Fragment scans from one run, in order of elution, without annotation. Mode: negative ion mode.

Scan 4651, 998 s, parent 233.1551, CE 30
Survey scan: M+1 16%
mass/charge | norm. int.
:-: | :-:
83.0507 | 2
233.1551 | 100

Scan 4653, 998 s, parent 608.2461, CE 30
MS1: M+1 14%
mass/charge | norm. int.
:-: | :-:
283.2645 | 100

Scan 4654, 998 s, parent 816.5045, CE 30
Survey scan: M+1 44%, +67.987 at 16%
mass/charge | norm. int.
:-: | :-:
112.9867 | 100

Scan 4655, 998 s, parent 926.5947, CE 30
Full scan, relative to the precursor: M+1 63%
mass/charge | norm. int.
:-: | :-:
168.0441 | 6
285.2587 | 9
329.2490 | 100

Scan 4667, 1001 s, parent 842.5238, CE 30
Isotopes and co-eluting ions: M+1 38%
mass/charge | norm. int.
:-: | :-:
61.9882 | 7
112.9867 | 100

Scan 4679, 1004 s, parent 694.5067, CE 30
mass/charge | norm. int.
:-: | :-:
55.9203 | 3
192.0500 | 3
255.2331 | 100
396.2515 | 5
426.1858 | 3
495.5562 | 3

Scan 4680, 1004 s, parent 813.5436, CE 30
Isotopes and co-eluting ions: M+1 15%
mass/charge | norm. int.
:-: | :-:
112.9868 | 100
267.2331 | 3

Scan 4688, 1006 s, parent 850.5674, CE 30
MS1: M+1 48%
mass/charge | norm. int.
:-: | :-:
168.0438 | 10
224.0697 | 6
253.2175 | 99
254.2210 | 5
279.2330 | 24
285.2591 | 8
303.2333 | 11
329.2491 | 100
330.2524 | 6
478.2946 | 7

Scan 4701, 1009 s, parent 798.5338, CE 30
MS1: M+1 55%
mass/charge | norm. int.
:-: | :-:
105.0893 | 12
119.0114 | 11
143.1395 | 13
149.1904 | 12
193.9764 | 11
227.2023 | 24
249.1855 | 87
255.2321 | 20
281.2490 | 85
283.7499 | 12
303.2339 | 100
323.9420 | 14
342.1416 | 17
397.9423 | 12
403.9988 | 15
410.1458 | 14
489.1093 | 18

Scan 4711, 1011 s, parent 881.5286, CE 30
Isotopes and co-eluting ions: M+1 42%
mass/charge | norm. int.
:-: | :-:
72.0718 | 7
77.8927 | 6
78.9594 | 15
83.9494 | 8
103.9053 | 7
112.9867 | 100
113.1055 | 7
152.9967 | 30
223.0023 | 8
241.0122 | 59
243.0210 | 8
255.2331 | 43
283.2437 | 10
303.2327 | 16
327.2333 | 29
329.7996 | 10
484.3220 | 10
565.4914 | 8
576.8408 | 8

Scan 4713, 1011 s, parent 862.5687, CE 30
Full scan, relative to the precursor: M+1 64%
mass/charge | norm. int.
:-: | :-:
69.0993 | 9
267.2331 | 100
268.2365 | 3
283.2431 | 5
327.2334 | 7

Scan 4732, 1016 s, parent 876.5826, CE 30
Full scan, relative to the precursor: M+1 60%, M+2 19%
mass/charge | norm. int.
:-: | :-:
168.0439 | 5
224.0701 | 3
279.2331 | 100
280.2364 | 4
329.2490 | 29

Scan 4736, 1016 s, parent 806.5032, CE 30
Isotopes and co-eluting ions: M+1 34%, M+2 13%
mass/charge | norm. int.
:-: | :-:
78.9594 | 46
130.0952 | 6
145.8231 | 5
152.9969 | 100
155.9938 | 5
190.1363 | 5
255.2332 | 96
283.2430 | 26
286.9265 | 5
327.2335 | 72
396.3054 | 5
481.2361 | 8
662.0063 | 6
729.6211 | 7
789.0497 | 5

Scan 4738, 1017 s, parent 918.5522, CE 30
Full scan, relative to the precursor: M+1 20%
mass/charge | norm. int.
:-: | :-:
112.9867 | 100
380.2529 | 3
549.0225 | 3

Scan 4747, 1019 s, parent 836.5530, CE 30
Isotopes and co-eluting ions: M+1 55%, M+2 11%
mass/charge | norm. int.
:-: | :-:
122.9929 | 3
164.8943 | 3
168.0442 | 4
224.0699 | 6
241.2177 | 100
283.2432 | 40
327.2332 | 50
466.2949 | 6
483.2474 | 4
648.8395 | 3
715.8684 | 4
758.9905 | 4
814.1390 | 4

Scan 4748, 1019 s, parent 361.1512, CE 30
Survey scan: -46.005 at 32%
mass/charge | norm. int.
:-: | :-:
57.0445 | 13
73.0782 | 14
87.0094 | 53
97.0670 | 16
99.0462 | 100
107.8999 | 14
127.0412 | 13
144.8959 | 15
151.0204 | 15
309.9749 | 15

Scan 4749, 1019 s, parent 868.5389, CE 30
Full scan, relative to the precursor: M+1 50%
mass/charge | norm. int.
:-: | :-:
61.9882 | 9
112.9867 | 100

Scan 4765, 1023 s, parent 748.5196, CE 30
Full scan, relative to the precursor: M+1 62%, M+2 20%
mass/charge | norm. int.
:-: | :-:
168.0439 | 6
225.1870 | 7
227.2022 | 65
253.2176 | 100
255.2332 | 9
452.2784 | 4

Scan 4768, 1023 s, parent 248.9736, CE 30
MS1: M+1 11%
mass/charge | norm. int.
:-: | :-:
112.9867 | 2
228.9899 | 1
248.9735 | 100

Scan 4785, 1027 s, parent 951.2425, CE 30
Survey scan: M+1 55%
mass/charge | norm. int.
:-: | :-:
87.0578 | 8
89.8890 | 10
91.0228 | 67
126.0808 | 9
139.9429 | 8
149.0106 | 14
150.1151 | 8
165.0416 | 100
169.9899 | 9
223.0284 | 79
285.9892 | 9
302.8683 | 9
305.3087 | 10
394.0161 | 9
445.0244 | 9
539.0347 | 9
757.8076 | 10

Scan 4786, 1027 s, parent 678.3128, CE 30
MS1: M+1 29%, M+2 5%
mass/charge | norm. int.
:-: | :-:
59.8882 | 84
240.7744 | 94
397.9156 | 100
445.1409 | 98
573.8554 | 98

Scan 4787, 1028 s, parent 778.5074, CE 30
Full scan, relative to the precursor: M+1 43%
mass/charge | norm. int.
:-: | :-:
59.0138 | 9
78.9594 | 83
105.1083 | 7
140.0127 | 64
196.0387 | 16
214.0493 | 31
227.8417 | 8
253.2176 | 100
262.9983 | 7
283.2442 | 26
327.2331 | 14
527.9553 | 8
562.8276 | 8
600.7346 | 8
666.0031 | 9
739.5729 | 8

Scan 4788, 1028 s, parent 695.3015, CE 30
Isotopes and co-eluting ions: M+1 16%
mass/charge | norm. int.
:-: | :-:
61.9882 | 100

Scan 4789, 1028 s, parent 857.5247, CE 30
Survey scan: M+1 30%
mass/charge | norm. int.
:-: | :-:
60.9771 | 11
78.9594 | 11
90.1156 | 12
152.9966 | 60
164.2042 | 11
212.0778 | 12
212.0888 | 12
219.2283 | 11
219.8830 | 15
223.0018 | 22
227.7872 | 15
241.0123 | 100
255.2330 | 13
277.2175 | 51
281.2494 | 57
303.2325 | 55
315.0486 | 14
358.0685 | 13
395.1096 | 12
397.8961 | 12
483.6614 | 12
521.4858 | 15

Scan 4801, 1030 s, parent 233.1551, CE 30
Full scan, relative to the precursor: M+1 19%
mass/charge | norm. int.
:-: | :-:
83.0507 | 2
233.1550 | 100

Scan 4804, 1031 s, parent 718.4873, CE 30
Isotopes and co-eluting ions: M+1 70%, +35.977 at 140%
mass/charge | norm. int.
:-: | :-:
196.0379 | 21
227.8519 | 23
283.2429 | 98
325.1643 | 18
327.2335 | 100
367.7520 | 17
390.2436 | 24
408.2542 | 60
437.3936 | 16
450.1758 | 17
472.2381 | 17
572.9242 | 17
620.0988 | 17

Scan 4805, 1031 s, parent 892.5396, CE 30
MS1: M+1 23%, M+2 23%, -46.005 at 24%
mass/charge | norm. int.
:-: | :-:
112.9868 | 100
207.1792 | 3
255.8647 | 3
613.3778 | 3
752.8156 | 4

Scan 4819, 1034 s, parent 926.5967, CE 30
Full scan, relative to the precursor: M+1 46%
mass/charge | norm. int.
:-: | :-:
78.9593 | 4
126.8773 | 3
168.0440 | 17
224.0700 | 6
283.2431 | 26
287.2740 | 3
327.2334 | 46
329.2485 | 12
331.2646 | 100
370.9821 | 3
464.1487 | 3
515.2714 | 3
630.7307 | 3
840.5596 | 3

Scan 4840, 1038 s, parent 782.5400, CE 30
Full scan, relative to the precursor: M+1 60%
mass/charge | norm. int.
:-: | :-:
81.9409 | 3
124.0539 | 4
152.9967 | 5
255.2333 | 5
259.2435 | 4
283.2667 | 3
290.1300 | 3
290.8493 | 3
294.1781 | 3
303.2334 | 100
436.2844 | 8
440.1925 | 3
470.0746 | 3
538.8162 | 3
659.9087 | 4
745.7855 | 4
778.2181 | 4

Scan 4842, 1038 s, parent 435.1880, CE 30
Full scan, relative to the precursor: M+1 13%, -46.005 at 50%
mass/charge | norm. int.
:-: | :-:
57.0344 | 60
61.9383 | 47
69.8971 | 46
71.0140 | 53
87.0094 | 100
99.0462 | 77
113.0620 | 51
150.9652 | 47
250.0575 | 47

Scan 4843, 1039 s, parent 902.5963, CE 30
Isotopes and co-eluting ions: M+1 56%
mass/charge | norm. int.
:-: | :-:
168.0444 | 9
305.2491 | 100
306.2521 | 3
329.2489 | 50
686.4920 | 3

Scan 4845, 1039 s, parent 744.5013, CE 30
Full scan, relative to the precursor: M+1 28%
mass/charge | norm. int.
:-: | :-:
54.0284 | 77
94.0275 | 63
95.9479 | 70
126.0770 | 78
147.1586 | 75
156.1268 | 69
166.8243 | 67
202.7948 | 66
327.2325 | 82
331.7433 | 71
362.0245 | 81
434.2684 | 100
482.3114 | 75

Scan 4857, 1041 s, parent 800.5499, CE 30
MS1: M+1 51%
mass/charge | norm. int.
:-: | :-:
168.0439 | 8
224.0700 | 4
227.2024 | 22
251.2020 | 10
253.2176 | 84
279.2332 | 100
281.2488 | 10
305.2490 | 25

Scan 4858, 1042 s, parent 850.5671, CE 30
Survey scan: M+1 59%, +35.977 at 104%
mass/charge | norm. int.
:-: | :-:
78.9592 | 5
167.0612 | 5
168.0440 | 27
174.0163 | 5
196.2439 | 4
224.0698 | 23
253.2176 | 49
255.2335 | 31
257.2276 | 23
262.1123 | 4
279.2330 | 55
281.2491 | 100
301.2176 | 76
303.2331 | 83
304.2365 | 5
329.2496 | 30
338.2546 | 5
355.4293 | 4
394.4211 | 5
639.4043 | 4
764.7133 | 5

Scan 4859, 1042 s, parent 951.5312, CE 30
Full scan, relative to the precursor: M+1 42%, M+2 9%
mass/charge | norm. int.
:-: | :-:
78.9593 | 15
152.9969 | 31
223.0017 | 24
241.0123 | 98
259.0222 | 8
259.2437 | 4
281.2487 | 100
282.2525 | 8
297.0382 | 16
303.2334 | 91
304.2366 | 5
315.0482 | 4
417.2419 | 34
579.2955 | 35
597.3043 | 11
883.4609 | 3
883.5400 | 52
884.5406 | 11

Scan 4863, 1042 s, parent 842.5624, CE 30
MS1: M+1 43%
mass/charge | norm. int.
:-: | :-:
61.9883 | 28
90.8935 | 13
90.9527 | 16
112.9868 | 81
135.0053 | 15
144.0646 | 15
168.0437 | 58
193.8587 | 15
253.2177 | 66
267.2335 | 20
278.2623 | 17
303.2330 | 100
305.2495 | 30
374.7865 | 17
419.4964 | 17
457.0342 | 16
623.1260 | 17
717.2211 | 18
756.5166 | 17
809.2362 | 15

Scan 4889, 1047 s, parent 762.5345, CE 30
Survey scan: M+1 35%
mass/charge | norm. int.
:-: | :-:
78.9594 | 4
140.0128 | 6
168.0440 | 7
196.0383 | 5
224.0698 | 4
227.2022 | 100
241.2177 | 33
253.2176 | 26
257.2278 | 4
259.2430 | 5
267.2330 | 73
279.2332 | 43
281.2487 | 21
301.2175 | 7
303.2332 | 52

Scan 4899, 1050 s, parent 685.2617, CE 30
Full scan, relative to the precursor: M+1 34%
mass/charge | norm. int.
:-: | :-:
61.9882 | 100

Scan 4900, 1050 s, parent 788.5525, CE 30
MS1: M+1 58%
mass/charge | norm. int.
:-: | :-:
168.0440 | 5
239.2018 | 4
241.2180 | 6
253.2175 | 100
267.2330 | 63
279.2330 | 17
329.2489 | 13

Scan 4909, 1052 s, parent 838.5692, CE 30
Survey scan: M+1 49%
mass/charge | norm. int.
:-: | :-:
78.9594 | 4
168.0440 | 8
224.0703 | 5
241.2179 | 21
259.2430 | 11
267.2330 | 61
285.2588 | 3
303.2333 | 100
304.2365 | 3
329.2490 | 24
331.2646 | 3
492.3102 | 4

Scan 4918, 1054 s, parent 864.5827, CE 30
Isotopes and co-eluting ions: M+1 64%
mass/charge | norm. int.
:-: | :-:
168.0436 | 3
267.2330 | 93
268.2366 | 3
329.2490 | 100
330.2532 | 4
480.7792 | 3

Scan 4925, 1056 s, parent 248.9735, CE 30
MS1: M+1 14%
mass/charge | norm. int.
:-: | :-:
112.9867 | 1
228.9899 | 1
248.9735 | 100

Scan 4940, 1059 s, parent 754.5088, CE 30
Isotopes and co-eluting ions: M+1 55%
mass/charge | norm. int.
:-: | :-:
59.0136 | 4
78.9594 | 35
122.0023 | 3
140.0128 | 34
152.9965 | 5
196.0385 | 15
205.1967 | 3
214.0492 | 4
253.2176 | 63
259.2426 | 11
303.2333 | 100

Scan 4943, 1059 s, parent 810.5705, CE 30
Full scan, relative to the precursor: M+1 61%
mass/charge | norm. int.
:-: | :-:
78.9595 | 37
134.0836 | 4
152.9969 | 77
154.0001 | 9
199.9356 | 4
255.2338 | 43
256.2367 | 35
257.2399 | 8
259.2433 | 9
274.2891 | 5
281.2489 | 10
282.2515 | 8
287.0122 | 5
303.2332 | 100
304.2367 | 6
314.1754 | 5
324.9650 | 4
329.2499 | 47
330.2521 | 9
391.2260 | 6
464.3160 | 11
496.8914 | 5
515.3672 | 5
574.8747 | 5
711.6074 | 5

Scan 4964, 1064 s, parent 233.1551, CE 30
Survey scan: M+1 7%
mass/charge | norm. int.
:-: | :-:
83.0506 | 1
233.1550 | 100

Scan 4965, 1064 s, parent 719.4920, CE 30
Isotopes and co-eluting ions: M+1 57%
mass/charge | norm. int.
:-: | :-:
78.9594 | 7
152.9967 | 26
171.0071 | 3
227.2021 | 81
253.2174 | 26
255.2333 | 50
281.2487 | 100
282.2521 | 4

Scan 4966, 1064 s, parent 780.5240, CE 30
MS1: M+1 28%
mass/charge | norm. int.
:-: | :-:
78.9594 | 56
90.9049 | 8
94.9975 | 8
130.9430 | 7
140.0129 | 79
152.9969 | 9
196.0390 | 13
214.0497 | 12
253.2176 | 100
259.2433 | 8
279.2331 | 16
285.2594 | 12
303.2334 | 32
329.2490 | 90
378.2471 | 6
385.1297 | 7
548.2269 | 7
555.0005 | 7
582.9274 | 7
739.7348 | 8

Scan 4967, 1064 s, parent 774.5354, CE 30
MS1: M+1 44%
mass/charge | norm. int.
:-: | :-:
152.9733 | 3
168.0438 | 5
224.0697 | 5
227.2022 | 5
244.7373 | 3
251.2019 | 100
253.2177 | 68
255.2333 | 70
267.2329 | 4
269.8995 | 3
281.2487 | 4
362.9328 | 3
384.7991 | 3
657.6484 | 3
683.5067 | 3
731.7800 | 3

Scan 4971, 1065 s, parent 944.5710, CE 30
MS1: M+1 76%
mass/charge | norm. int.
:-: | :-:
112.9867 | 100

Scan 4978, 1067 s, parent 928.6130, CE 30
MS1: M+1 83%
mass/charge | norm. int.
:-: | :-:
78.9594 | 10
96.9610 | 3
96.9707 | 5
152.9965 | 4
168.0438 | 4
241.0120 | 9
280.2362 | 4
281.2484 | 4
285.2576 | 3
329.2490 | 86
331.2645 | 100
332.2668 | 3
779.5341 | 3
860.5444 | 5

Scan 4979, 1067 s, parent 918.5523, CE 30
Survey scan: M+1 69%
mass/charge | norm. int.
:-: | :-:
112.9867 | 100
878.4699 | 3

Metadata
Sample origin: Homo sapiens
MS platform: Thermo Q Exactive Orbitrap
This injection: extract: methanol/MTBE/water lipid extraction (upper MTBE phase); strain: MiaPaCa-2; material: pancreatic cancer cells; chromatography: Reversed phase; Cadenza CD-C18 HPLC column (3.0 μm) 2.0 mm i.d. x 150 mm length (Imtakt, CD025)
Dataset: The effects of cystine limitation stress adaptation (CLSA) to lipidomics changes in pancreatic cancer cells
